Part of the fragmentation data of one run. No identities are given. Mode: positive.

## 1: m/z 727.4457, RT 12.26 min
Ion m/z;RA
226.9472;5
252.8715;5
325.2721;4
327.1845;3
385.1769;3
409.8760;3
524.8481;5
643.5526;3
685.4312;100
685.5140;5
686.4413;47
686.5272;4
687.4438;14
688.4496;4
689.0065;3
694.0256;4
696.9544;4
698.4895;4

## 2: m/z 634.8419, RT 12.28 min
Ion m/z;RA
158.9620;47
226.8590;11
226.8830;11
226.9520;100
268.3031;12
294.9420;24
362.9272;76
363.9284;28
430.9122;97
431.9205;18
432.9208;14
483.5355;11
499.8936;16
555.5042;16
566.8715;11
631.4833;27
632.4580;11
632.4985;14

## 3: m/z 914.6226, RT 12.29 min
Ion m/z;RA
226.9521;100
261.1091;81
279.9922;38
287.0903;43
351.1014;47
351.2195;39
362.9178;74
379.9286;37
407.1927;39
466.5334;55
745.4794;66
802.5392;37
805.5025;76
857.6161;55
858.5862;71
859.6243;55
911.6749;56
912.6548;73

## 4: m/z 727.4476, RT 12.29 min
Ion m/z;RA
123.1150;4
216.9307;4
277.9313;4
306.8918;4
319.0670;4
322.1388;4
425.8807;4
451.3474;4
633.5443;5
642.3766;4
685.0104;4
685.4346;100
685.5981;4
686.4397;52
687.4499;7
704.4565;4
725.5840;4
725.6752;5

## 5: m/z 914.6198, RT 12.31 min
Ion m/z;RA
158.9626;57
226.9491;69
307.0793;57
323.1150;34
351.1078;55
362.9193;38
402.2061;34
466.5343;84
467.5459;51
745.4865;40
800.5616;42
802.5370;40
805.4990;61
857.5934;55
858.6253;83
859.6107;45
911.6415;52
912.6525;100

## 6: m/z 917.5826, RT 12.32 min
Ion m/z;RA
158.9643;19
226.9542;29
231.0936;15
247.0974;13
259.0970;26
305.0969;27
362.9236;31
430.9148;18
446.8924;15
466.5345;31
746.4885;14
801.5208;17
802.5442;21
805.5004;40
806.5131;15
857.6043;66
914.6710;100
915.6703;46

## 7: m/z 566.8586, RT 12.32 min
Ion m/z;RA
129.9881;9
158.9646;38
159.9696;13
182.9434;7
197.2262;7
226.9518;100
227.9728;7
237.1476;8
282.3101;17
284.3012;8
294.9341;23
362.9263;77
430.9126;41
479.1442;8
498.9006;7
510.5616;8
553.6019;8
564.6071;12

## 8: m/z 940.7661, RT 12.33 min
Ion m/z;RA
147.9776;30
158.9645;44
226.2601;26
226.9491;73
227.9517;26
362.9281;75
408.1817;21
430.9132;100
433.9156;21
493.8366;22
494.5702;23
498.9117;32
566.8823;24
702.8765;40
770.8558;63
856.5855;21
870.5325;21
873.8614;23

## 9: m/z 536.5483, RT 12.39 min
Ion m/z;RA
220.0437;32
226.9531;32
252.8119;28
256.2627;28
284.2941;100
285.2997;29
313.9936;29
336.9326;31
367.0684;30
430.9115;34
489.8074;30
492.5416;38
494.5374;44
504.2946;32
533.3242;52
533.5424;37
534.3163;29
534.5563;56

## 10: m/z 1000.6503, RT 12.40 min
Ion m/z;RA
226.9510;100
275.1320;26
331.1212;33
359.1227;36
368.1483;24
377.1238;91
416.1885;25
430.9136;31
433.1924;26
451.1925;37
466.5460;34
477.3185;26
817.8271;26
833.5485;27
888.5797;26
943.6442;49
997.6981;33
998.6866;46

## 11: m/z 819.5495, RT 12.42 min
Ion m/z;RA
146.9821;26
226.9534;75
265.2623;12
268.0866;13
316.1240;18
430.9141;17
487.9463;13
536.5755;17
595.3446;17
596.3453;14
596.8668;14
639.5451;21
706.5354;17
707.4694;22
708.4838;20
719.4393;15
816.7295;15
817.5786;100

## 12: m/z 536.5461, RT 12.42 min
Ion m/z;RA
126.9431;39
182.8065;40
242.3034;51
282.2790;40
284.2974;100
324.3655;38
340.3474;43
354.3917;47
368.3815;37
482.5250;70
483.5335;41
493.5501;42
504.7956;61
508.5992;40
533.3267;47
533.8429;52
534.3489;39
534.9576;37

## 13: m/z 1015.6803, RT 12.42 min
Ion m/z;RA
226.9528;41
294.9455;15
300.1522;17
317.1688;15
339.1112;16
388.1915;16
496.5747;18
500.9172;17
546.3358;17
710.5842;17
834.4399;16
842.5635;21
846.5886;17
904.6099;20
955.7051;16
975.7615;17
1012.6976;61
1013.7097;100

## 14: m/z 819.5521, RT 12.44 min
Ion m/z;RA
146.9781;24
158.9642;14
198.9792;14
226.9525;47
306.1335;13
418.2648;19
430.9288;12
498.9115;13
536.5841;12
550.4086;15
551.4045;12
633.3856;13
634.8797;14
705.4553;22
707.4736;37
707.5474;14
708.4709;15
817.5818;100

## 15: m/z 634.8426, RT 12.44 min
Ion m/z;RA
156.9893;9
158.9657;33
166.1695;9
226.9527;100
226.9857;8
227.9569;9
268.3019;8
294.9415;20
309.9793;8
362.9280;48
363.9357;9
430.9163;57
431.9239;9
497.3869;8
536.5740;9
537.5699;8
566.8941;8
633.2209;10

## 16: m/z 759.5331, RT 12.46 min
Ion m/z;RA
161.0622;14
226.9519;22
288.1129;13
293.0697;14
298.9215;13
354.9105;13
405.1891;25
423.1946;31
517.3109;22
535.3226;30
536.3161;29
556.8625;23
578.1768;15
647.4429;100
648.4479;31
756.5313;19
757.5312;54
757.6226;25

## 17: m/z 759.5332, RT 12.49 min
Ion m/z;RA
184.0914;28
226.9508;95
227.9511;34
244.1637;38
249.1439;31
309.1443;41
382.2210;43
423.2110;30
430.9123;41
448.9383;31
492.3238;39
515.8851;44
535.3210;70
537.3271;29
606.4891;48
647.4517;72
648.4495;100
649.4605;40

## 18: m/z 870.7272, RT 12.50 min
Ion m/z;RA
205.1494;10
226.9505;100
243.1426;9
294.7821;9
362.9239;30
424.4518;9
430.9070;55
498.9108;11
566.8885;13
566.9368;10
583.3270;10
593.2643;10
601.2287;9
602.7962;9
603.4805;10
660.7914;9
867.5712;17
868.5984;10

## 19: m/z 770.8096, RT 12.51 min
Ion m/z;RA
96.9030;9
146.8104;9
158.9673;28
160.9688;8
226.9525;100
294.9417;11
331.2398;8
361.9681;8
362.9254;23
368.2353;8
430.9152;28
431.9192;10
498.8974;83
566.8940;25
618.5440;11
634.8772;27
702.8593;11
727.4680;9

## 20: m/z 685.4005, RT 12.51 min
Ion m/z;RA
147.0999;24
226.9523;100
230.9240;29
273.1410;22
300.1961;23
301.2039;22
347.2287;22
353.1019;23
353.1655;26
362.9198;22
379.9265;23
430.9270;27
495.5758;24
515.7685;22
575.1754;22
651.9916;22
662.4769;27
670.7964;23

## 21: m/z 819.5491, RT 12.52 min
Ion m/z;RA
95.0837;46
158.9645;56
226.9526;100
262.1394;45
288.1153;61
288.7890;56
306.1253;70
306.1740;50
324.1639;51
362.9212;52
438.2709;51
439.2840;49
464.2423;57
639.5337;50
706.5163;92
707.4744;95
708.4663;54
817.5742;83

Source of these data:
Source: Cyanobacteria
Mass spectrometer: maXis
Study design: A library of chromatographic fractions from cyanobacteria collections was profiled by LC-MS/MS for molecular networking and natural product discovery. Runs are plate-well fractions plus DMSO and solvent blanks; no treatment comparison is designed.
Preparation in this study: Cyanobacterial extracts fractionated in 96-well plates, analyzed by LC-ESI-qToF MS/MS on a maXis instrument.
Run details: method: LC-ESI-qToF MS/MS, maXis
Study: Cyanobacteria
